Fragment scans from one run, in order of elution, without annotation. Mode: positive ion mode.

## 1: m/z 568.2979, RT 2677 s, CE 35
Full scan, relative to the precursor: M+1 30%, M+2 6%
strong (above 15% of base peak)	328.234 437.141 438.124 550.217
weak (below 15%)	196.998 329.321 409.133 410.076 551.199

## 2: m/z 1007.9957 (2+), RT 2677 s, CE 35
strong (above 15% of base peak)	1600.781 1601.819 1947.083 1976.890 1984.633 1990.895 1997.343
weak (below 15%)	415.251 906.290 923.500 990.524 1092.400 1910.587 1919.048 1948.414 1972.224 1982.913 1994.772

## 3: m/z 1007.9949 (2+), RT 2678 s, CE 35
strong (above 15% of base peak)	1600.842 1968.312 1970.336 1971.986 1991.588 1993.832 1994.902 1997.678
weak (below 15%)	923.575 1092.574 1480.642 1582.771 1601.793 1953.709 1977.339 1988.275 1992.245 1995.845

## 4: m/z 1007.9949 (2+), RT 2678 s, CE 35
strong (above 15% of base peak)	415.266 906.489 1600.820 1601.805 1602.877 1932.697 1942.037 1951.310 1952.126 1954.136 1956.240 1961.276 1963.121 1968.464 1979.167 1983.154 1994.004 1998.909

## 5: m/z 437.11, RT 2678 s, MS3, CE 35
strong (above 15% of base peak)	409.096
weak (below 15%)	169.040 197.030 338.212

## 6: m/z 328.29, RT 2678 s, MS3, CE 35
strong (above 15% of base peak)	169.095 197.039
weak (below 15%)	230.999 310.151

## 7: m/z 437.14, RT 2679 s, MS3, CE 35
strong (above 15% of base peak)	338.207 409.060
weak (below 15%)	169.122 197.103

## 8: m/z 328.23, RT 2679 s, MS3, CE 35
strong (above 15% of base peak)	169.149 197.034
weak (below 15%)	231.178 310.205

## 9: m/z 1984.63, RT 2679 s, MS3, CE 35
strong (above 15% of base peak)	1859.717 1863.124 1906.933 1907.677 1924.243 1928.928 1948.752 1971.005 1975.784 1977.125 1981.223 1982.821
weak (below 15%)	1928.121 1938.250 1942.272 1951.957 1954.084 1962.651

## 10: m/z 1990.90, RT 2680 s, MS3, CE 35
strong (above 15% of base peak)	1831.704 1893.786 1914.649 1916.112 1930.675 1935.098 1938.527 1940.664 1941.617 1949.076 1950.451 1958.134 1963.652 1966.402 1969.818 1972.049 1980.928 1984.402

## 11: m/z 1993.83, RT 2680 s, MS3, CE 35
strong (above 15% of base peak)	1884.110 1887.957 1902.616 1948.378 1962.380 1963.908 1965.646 1966.364 1970.568 1973.305 1974.057 1976.220 1981.058 1982.529 1983.286 1984.415 1990.239 1991.293

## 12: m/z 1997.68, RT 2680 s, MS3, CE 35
strong (above 15% of base peak)	1882.754 1957.492 1960.488 1966.980 1968.024 1968.869 1972.135 1975.823 1983.599 1987.468 1995.703
weak (below 15%)	1883.609 1952.921 1958.611 1961.639 1966.035 1978.499 1986.279

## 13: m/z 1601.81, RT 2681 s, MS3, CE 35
strong (above 15% of base peak)	576.415 721.478 832.306 839.313 854.366 929.381 1013.834 1164.700 1268.419 1276.687 1288.833 1371.242 1389.559 1471.609 1540.775 1565.730 1572.715 1583.761

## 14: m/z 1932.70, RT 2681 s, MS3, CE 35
strong (above 15% of base peak)	1791.629 1881.424 1929.977
weak (below 15%)	1676.330 1831.930 1872.386 1890.103 1891.142 1895.198 1900.450 1903.708 1905.145 1906.911 1912.188 1916.893 1919.362 1924.198 1924.955

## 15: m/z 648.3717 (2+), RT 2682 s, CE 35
strong (above 15% of base peak)	533.386 575.882 589.865 590.528 855.459 1065.635
weak (below 15%)	441.329 477.004 519.531 534.008 576.503 580.899 583.043 591.689 625.367 639.342 856.501 1066.623

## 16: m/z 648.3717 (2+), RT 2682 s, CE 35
strong (above 15% of base peak)	533.573 576.158 590.089
weak (below 15%)	441.367 591.068 625.587 639.685 855.536 856.584 1065.619 1066.613

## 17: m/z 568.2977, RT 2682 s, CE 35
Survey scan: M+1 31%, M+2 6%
strong (above 15% of base peak)	328.227 437.104 438.148 550.257
weak (below 15%)	197.002 329.327 409.095 410.132 549.628 551.312

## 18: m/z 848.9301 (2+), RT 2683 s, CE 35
strong (above 15% of base peak)	341.194 684.441 1013.385 1356.746
weak (below 15%)	488.358 605.064 619.379 727.522 821.355 830.250 872.352 938.067 954.823 985.147 995.746 1078.608 1209.677 1453.784

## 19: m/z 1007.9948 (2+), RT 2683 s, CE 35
strong (above 15% of base peak)	1600.705 1872.672 1949.512 1955.467 1987.108 1990.829 1995.143 1999.066
weak (below 15%)	923.488 1601.728 1825.685 1962.614 1967.937 1973.409 1976.561 1979.422 1984.308 1990.003

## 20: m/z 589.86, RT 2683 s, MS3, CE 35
strong (above 15% of base peak)	519.465 533.403 576.042
weak (below 15%)	211.148 399.632 448.190 448.826 468.244 484.689 504.985 512.395 540.458 541.565 554.612 559.642 567.293 577.320 580.983

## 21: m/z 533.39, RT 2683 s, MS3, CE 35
strong (above 15% of base peak)	519.473
weak (below 15%)	244.880 448.869 456.396 459.992 462.526 476.822 477.427 483.851 484.855 490.104 490.998 499.403 504.813 524.502

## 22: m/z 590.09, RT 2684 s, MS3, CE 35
strong (above 15% of base peak)	533.536 576.104
weak (below 15%)	211.032 476.960 490.982 492.060 504.814 505.465 512.577 519.627 524.289 525.118 540.518 554.417 567.746 577.436 581.219

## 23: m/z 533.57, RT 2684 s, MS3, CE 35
strong (above 15% of base peak)	477.016 519.576
weak (below 15%)	382.889 483.944 485.095 510.239 511.511 512.558 524.756

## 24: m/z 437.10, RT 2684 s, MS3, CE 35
strong (above 15% of base peak)	338.268 409.147
weak (below 15%)	169.056

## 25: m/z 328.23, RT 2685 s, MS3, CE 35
strong (above 15% of base peak)	169.124 196.989
weak (below 15%)	215.238 231.113 310.274

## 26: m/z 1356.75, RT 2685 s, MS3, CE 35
strong (above 15% of base peak)	474.277 571.302 684.513 1011.450 1078.489 1148.496 1209.692 1311.721 1328.737 1338.612
weak (below 15%)	656.607 673.717 847.478 994.349 1006.280 1034.591 1060.274 1312.890

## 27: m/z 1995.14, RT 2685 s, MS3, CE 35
strong (above 15% of base peak)	1891.692 1895.464 1908.758 1929.022 1938.054 1952.097 1954.928 1960.417 1967.461 1977.082 1979.874 1982.697 1984.116 1989.541
weak (below 15%)	1917.205 1969.982 1970.888 1985.393

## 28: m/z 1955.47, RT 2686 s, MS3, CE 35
strong (above 15% of base peak)	1800.933 1841.194 1860.610 1891.358 1904.643 1912.240 1917.537 1922.472 1937.208 1938.846 1941.419 1945.166 1951.103 1953.477
weak (below 15%)	1864.102 1881.711 1900.418 1939.900

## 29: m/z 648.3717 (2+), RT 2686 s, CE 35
strong (above 15% of base peak)	533.468 589.984 1065.678
weak (below 15%)	441.346 519.388 554.449 575.862 576.572 580.989 582.908 626.111 639.526 742.525 855.491 856.632 1042.566 1066.821

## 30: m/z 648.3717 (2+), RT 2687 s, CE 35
strong (above 15% of base peak)	533.549 576.109 590.032
weak (below 15%)	441.310 519.666 554.381 580.873 590.973 625.631 639.398 640.073 855.549 856.568 1065.654 1066.633

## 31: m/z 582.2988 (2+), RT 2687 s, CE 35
strong (above 15% of base peak)	245.188 604.322 675.395 919.517 920.621
weak (below 15%)	489.230 508.906 560.254 561.519 605.350 676.383

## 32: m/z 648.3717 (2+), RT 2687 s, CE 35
strong (above 15% of base peak)	534.134 590.429
weak (below 15%)	441.305 519.886 533.291 554.317 576.345 577.008 581.440 591.535 626.013 639.727 743.283 855.511 856.575 1065.639 1066.713 1067.655

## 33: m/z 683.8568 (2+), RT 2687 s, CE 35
strong (above 15% of base peak)	318.113 525.551 560.959 1049.596 1050.607 1120.614 1121.563
weak (below 15%)	219.119 247.068 480.299 562.342 617.563 805.474 887.532 888.569 902.238 1034.603 1035.521

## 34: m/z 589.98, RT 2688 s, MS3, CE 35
strong (above 15% of base peak)	504.987 519.411 533.333 533.951 575.954 576.587
weak (below 15%)	240.134 336.266 381.365 470.899 490.988 512.229 512.951 524.641 540.511 554.296 567.260 580.887

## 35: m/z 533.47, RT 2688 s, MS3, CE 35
strong (above 15% of base peak)	477.079 519.326 519.983
weak (below 15%)	270.625 339.217 428.391 434.595 459.922 474.734 484.959 510.040 521.366 524.721

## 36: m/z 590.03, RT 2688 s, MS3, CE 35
strong (above 15% of base peak)	533.503 576.153
weak (below 15%)	476.938 484.803 490.998 505.097 512.632 519.503 524.588 540.784 554.383 567.796 577.311 581.165

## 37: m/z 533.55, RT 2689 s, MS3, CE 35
strong (above 15% of base peak)	519.546 524.500
weak (below 15%)	411.664 456.985 459.873 474.956 476.881 477.994 479.552 484.043 491.617 510.679 512.294 520.547

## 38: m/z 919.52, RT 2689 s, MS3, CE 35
strong (above 15% of base peak)	604.429 675.516 820.604 848.371 891.489
weak (below 15%)	455.516 526.409 576.389 638.328 645.362 658.117 709.544 732.951 749.659 757.673 777.503 850.522 875.275

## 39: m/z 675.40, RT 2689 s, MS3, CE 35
strong (above 15% of base peak)	282.302 604.469 647.475
weak (below 15%)	267.163 318.286 348.968 381.029 420.303 432.290 463.173 487.789 512.559 528.302 556.690 576.351 630.844 657.419 658.351

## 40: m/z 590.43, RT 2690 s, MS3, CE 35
strong (above 15% of base peak)	533.709 576.397 577.037
weak (below 15%)	381.282 463.476 477.035 504.756 505.486 512.846 519.799 524.780 534.433 541.059 541.946 567.682 580.861 581.501

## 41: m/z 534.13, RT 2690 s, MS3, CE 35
strong (above 15% of base peak)	476.871 519.657 524.751
weak (below 15%)	193.547 440.626 456.398 471.370 477.674 484.109 511.281 512.364 520.502

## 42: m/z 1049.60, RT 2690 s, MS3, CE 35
strong (above 15% of base peak)	570.565 658.245 699.076 717.511 774.515 805.440 902.567 1014.231 1031.626
weak (below 15%)	329.193 471.127 480.592 512.596 530.384 575.200 579.372 751.458 791.571

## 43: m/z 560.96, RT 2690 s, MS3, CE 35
strong (above 15% of base peak)	468.090 476.958 525.600
weak (below 15%)	186.127 259.235 288.405 316.101 333.123 394.234 413.428 416.504 432.300 477.825 480.446 481.383 496.466 523.958 544.494

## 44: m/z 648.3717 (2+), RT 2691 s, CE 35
strong (above 15% of base peak)	533.388 575.902 589.986 1065.598
weak (below 15%)	441.331 519.542 534.011 554.570 576.566 581.042 583.246 625.351 639.437 855.524 856.470 1066.679

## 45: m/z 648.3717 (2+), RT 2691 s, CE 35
strong (above 15% of base peak)	576.160 590.072
weak (below 15%)	441.319 519.506 533.481 534.109 580.801 591.011 625.698 639.586 855.521 856.557 1065.659 1066.690

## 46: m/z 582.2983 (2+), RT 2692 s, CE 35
strong (above 15% of base peak)	245.099 604.486 675.443 919.497 920.558
weak (below 15%)	489.157 508.920 560.315 605.659 676.507 807.746 894.761

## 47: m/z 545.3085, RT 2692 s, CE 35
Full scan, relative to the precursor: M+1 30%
strong (above 15% of base peak)	298.201 315.119 414.193 528.370
weak (below 15%)	159.055 203.946 397.124 511.189 527.189

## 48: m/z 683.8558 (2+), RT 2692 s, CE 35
strong (above 15% of base peak)	247.049 318.213 525.338 561.040 1049.556 1050.600 1120.566 1121.684
weak (below 15%)	480.356 526.040 552.104 562.163 616.988 617.922 805.604 806.566 887.330 1034.414

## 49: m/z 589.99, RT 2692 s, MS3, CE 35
strong (above 15% of base peak)	533.470 576.088
weak (below 15%)	448.435 456.622 484.660 504.755 519.430 554.413 566.866 567.520 577.278 581.015

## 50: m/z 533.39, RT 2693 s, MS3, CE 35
strong (above 15% of base peak)	477.092 519.446 524.461
weak (below 15%)	148.046 253.524 273.279 283.283 462.979 470.042 484.068 484.916 485.594 490.523 510.820 512.457 520.105 525.194

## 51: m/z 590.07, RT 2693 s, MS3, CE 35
strong (above 15% of base peak)	533.572 576.012 580.978
weak (below 15%)	428.618 468.077 470.860 477.076 483.972 485.291 490.772 491.667 505.510 519.777 524.959 541.750 554.377 567.159 577.010

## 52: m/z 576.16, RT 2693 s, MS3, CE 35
strong (above 15% of base peak)	462.803 491.309 510.923 518.902 533.751 534.529 540.433 567.173 567.951
weak (below 15%)	420.337 427.378 477.340 503.144 519.575 524.645 551.452

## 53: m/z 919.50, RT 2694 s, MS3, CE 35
strong (above 15% of base peak)	455.381 604.471 675.512 891.602
weak (below 15%)	481.544 505.504 526.409 529.568 587.677 625.455 709.442 749.643 777.384 820.618 842.141 848.189 874.216 901.654

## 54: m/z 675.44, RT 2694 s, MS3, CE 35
strong (above 15% of base peak)	282.219 295.089 365.270 528.394 562.524 569.392 576.490 604.602 647.508 658.525
weak (below 15%)	211.141 219.253 368.300 381.113 392.553 393.860 533.515 630.582

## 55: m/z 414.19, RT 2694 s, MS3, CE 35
strong (above 15% of base peak)	268.157 315.170 397.279
weak (below 15%)	236.976 267.074 298.106 379.225 380.243 385.694 386.442 396.437

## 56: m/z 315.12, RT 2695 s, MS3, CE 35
strong (above 15% of base peak)	298.116
weak (below 15%)	159.074 204.046 287.161

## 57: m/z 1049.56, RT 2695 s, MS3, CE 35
strong (above 15% of base peak)	395.453 445.412 453.399 471.472 473.238 503.176 570.349 603.376 624.664 658.443 677.502 717.491 774.515 805.455 902.377 1031.877
weak (below 15%)	502.470 826.636

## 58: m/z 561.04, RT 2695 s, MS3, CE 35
strong (above 15% of base peak)	333.099 476.979
weak (below 15%)	191.149 316.346 317.201 480.696 526.005 538.438 552.731

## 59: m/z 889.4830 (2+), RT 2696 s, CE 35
strong (above 15% of base peak)	539.331 1239.781 1240.707 1499.815 1500.837
weak (below 15%)	279.056 622.524 652.574 737.492 742.233 991.819 1048.009 1126.685 1127.655 1156.339 1157.626 1222.735 1269.870

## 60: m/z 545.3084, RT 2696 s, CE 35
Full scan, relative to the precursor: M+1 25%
strong (above 15% of base peak)	298.160 315.070 414.219 528.385
weak (below 15%)	159.127 279.287 281.169 379.460 397.445 499.400 511.281

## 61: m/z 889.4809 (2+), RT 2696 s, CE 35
strong (above 15% of base peak)	539.223 1239.707 1240.686 1499.863
weak (below 15%)	279.167 622.496 737.365 799.394 845.467 861.771 872.075 917.850 934.101 985.670 1126.824 1156.367 1221.962 1500.844

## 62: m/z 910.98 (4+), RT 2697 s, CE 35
strong (above 15% of base peak)	1100.368
weak (below 15%)	341.242 871.291 1051.280 1132.832 1857.788 1893.488 1902.226 1914.800 1943.407 1945.341 1965.564 1967.399 1972.120 1973.111 1980.973 1995.302 1996.136

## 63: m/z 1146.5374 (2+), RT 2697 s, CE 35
strong (above 15% of base peak)	1965.369 1967.871 1968.816 1973.443 1975.461 1986.435 1988.913 1992.206 1993.364 1996.822
weak (below 15%)	1938.606 1939.920 1957.185 1976.709 1978.068 1985.625 1990.552 1999.085

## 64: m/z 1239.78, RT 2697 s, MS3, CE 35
strong (above 15% of base peak)	353.386 390.389 469.421 622.554 632.578 683.751 767.474 785.377 972.312 981.659 1026.636 1090.687 1108.682 1126.917 1187.883 1203.670 1221.672 1222.974

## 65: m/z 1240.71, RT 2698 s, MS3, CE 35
strong (above 15% of base peak)	445.300 576.314 585.432 610.515 623.338 644.605 731.130 783.532 883.779 961.435 973.526 998.488 1026.807 1044.568 1169.716 1171.900 1221.671 1222.684

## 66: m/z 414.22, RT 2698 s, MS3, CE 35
strong (above 15% of base peak)	268.200 315.100 397.244
weak (below 15%)	267.223 298.260 368.660 379.303 396.565

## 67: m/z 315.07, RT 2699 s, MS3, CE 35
strong (above 15% of base peak)	298.089
weak (below 15%)	132.077 204.111 280.104

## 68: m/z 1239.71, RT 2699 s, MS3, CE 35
strong (above 15% of base peak)	381.079 471.257 622.282 668.831 827.487 859.420 924.548 952.693 972.310 1009.167 1043.707 1044.654 1055.851 1093.512 1109.752 1204.890 1221.714 1222.493

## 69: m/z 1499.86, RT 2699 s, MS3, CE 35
strong (above 15% of base peak)	581.215 833.609 1110.433 1481.868 1482.851

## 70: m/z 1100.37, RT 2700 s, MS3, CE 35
strong (above 15% of base peak)	1051.142 1078.714 1079.330 1085.427
weak (below 15%)	689.487 706.434 707.730 847.810 946.610 948.372 960.644 966.417 992.051 992.945 1001.502 1030.241 1042.400 1051.935

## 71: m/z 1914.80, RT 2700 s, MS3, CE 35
strong (above 15% of base peak)	1666.573 1752.071 1845.147 1857.948 1865.867 1867.906 1869.565 1877.383 1883.523 1890.042 1893.013 1895.121 1900.951 1905.226 1907.192 1907.900 1909.104 1912.618

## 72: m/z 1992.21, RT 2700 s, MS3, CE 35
strong (above 15% of base peak)	1890.559 1909.308 1913.198 1930.453 1932.725 1948.967 1949.933 1958.729 1961.544 1962.656 1970.335 1977.197 1980.869 1982.979 1984.710 1986.178 1987.301 1987.977

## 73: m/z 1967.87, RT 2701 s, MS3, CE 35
strong (above 15% of base peak)	1689.004 1860.916 1915.946 1920.889 1923.346 1928.207 1937.601 1938.653 1943.539 1945.652 1949.575 1956.116 1961.542
weak (below 15%)	1891.276 1894.565 1909.439 1963.385 1966.066

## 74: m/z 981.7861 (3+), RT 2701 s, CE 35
strong (above 15% of base peak)	1184.087 1265.087 1940.257 1962.565 1978.567 1995.856 1998.260
weak (below 15%)	1750.860 1901.249 1909.689 1918.780 1927.645 1928.947 1941.374 1965.710 1987.712 1993.930 1994.871

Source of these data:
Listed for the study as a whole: food metagenome, blank sample
Instrument: LTQ-FT (Thermo Fisher Scientific)
This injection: organism: food metagenome; food: Lactic acid bacteria beverages
Data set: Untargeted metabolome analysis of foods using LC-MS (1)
